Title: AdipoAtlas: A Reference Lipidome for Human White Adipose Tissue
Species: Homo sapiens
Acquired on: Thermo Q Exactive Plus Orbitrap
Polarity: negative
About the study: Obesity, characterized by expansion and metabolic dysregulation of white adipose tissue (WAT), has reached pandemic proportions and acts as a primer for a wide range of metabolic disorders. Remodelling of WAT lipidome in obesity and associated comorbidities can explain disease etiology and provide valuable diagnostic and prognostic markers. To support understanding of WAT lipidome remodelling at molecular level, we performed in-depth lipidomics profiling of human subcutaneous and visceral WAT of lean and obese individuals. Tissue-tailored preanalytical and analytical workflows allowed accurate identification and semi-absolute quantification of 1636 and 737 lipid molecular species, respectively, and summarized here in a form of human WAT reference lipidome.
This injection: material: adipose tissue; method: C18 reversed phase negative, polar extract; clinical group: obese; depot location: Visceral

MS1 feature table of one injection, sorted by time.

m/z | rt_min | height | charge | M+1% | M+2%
228.963 | 11.67 | 8.1e4 | - | - | -
216.937 | 11.67 | 7.1e4 | - | - | -
302.899 | 11.67 | 5.5e4 | - | - | -
243.953 | 11.67 | 4.5e4 | - | - | -
294.953 | 11.71 | 3.0e5 | - | - | -
298.887 | 11.71 | 5.3e4 | - | - | -
634.821 | 11.71 | 3.8e4 | - | - | -
447.909 | 11.73 | 6.1e4 | - | - | -
440.888 | 11.74 | 2.3e5 | - | - | -
265.950 | 11.74 | 5.7e4 | - | - | -
362.941 | 11.75 | 3.8e5 | - | - | -
296.890 | 11.75 | 7.1e4 | - | - | -
364.938 | 11.76 | 6.3e4 | - | - | -
327.921 | 11.76 | 5.0e4 | - | - | -
506.861 | 11.76 | 4.7e4 | - | - | -
492.898 | 11.77 | 8.7e4 | - | - | -
598.854 | 11.77 | 7.8e4 | - | - | -
656.824 | 11.77 | 4.3e4 | - | - | -
390.880 | 11.77 | 3.5e4 | - | - | -
453.926 | 11.77 | 5.7e4 | - | - | -
310.931 | 11.78 | 8.8e5 | - | - | -
316.887 | 11.79 | 1.1e5 | - | - | -
530.867 | 11.79 | 9.4e4 | - | - | -
521.913 | 11.79 | 3.7e4 | - | - | -
472.379 | 11.80 | 7.2e4 | - | - | -
136.863 | 11.81 | 7.5e5 | - | - | -
472.420 | 11.82 | 7.8e4 | - | - | -
427.398 | 11.83 | 1.2e5 | - | - | -
498.915 | 11.83 | 8.0e4 | - | - | -
469.400 | 11.83 | 3.8e4 | - | - | -
304.914 | 11.84 | 2.6e5 | - | - | -
644.851 | 11.84 | 1.3e5 | - | - | -
452.862 | 11.84 | 8.4e4 | - | - | -
499.400 | 11.84 | 8.2e4 | - | - | -
372.901 | 11.84 | 1.6e5 | - | - | -
328.903 | 11.84 | 5.4e4 | - | - | -
594.854 | 11.84 | 5.3e4 | - | - | -
913.583 | 11.85 | 4.3e5 | 1 | 54 | -
426.395 | 11.85 | 3.2e5 | - | - | -
508.876 | 11.85 | 2.2e5 | - | - | -
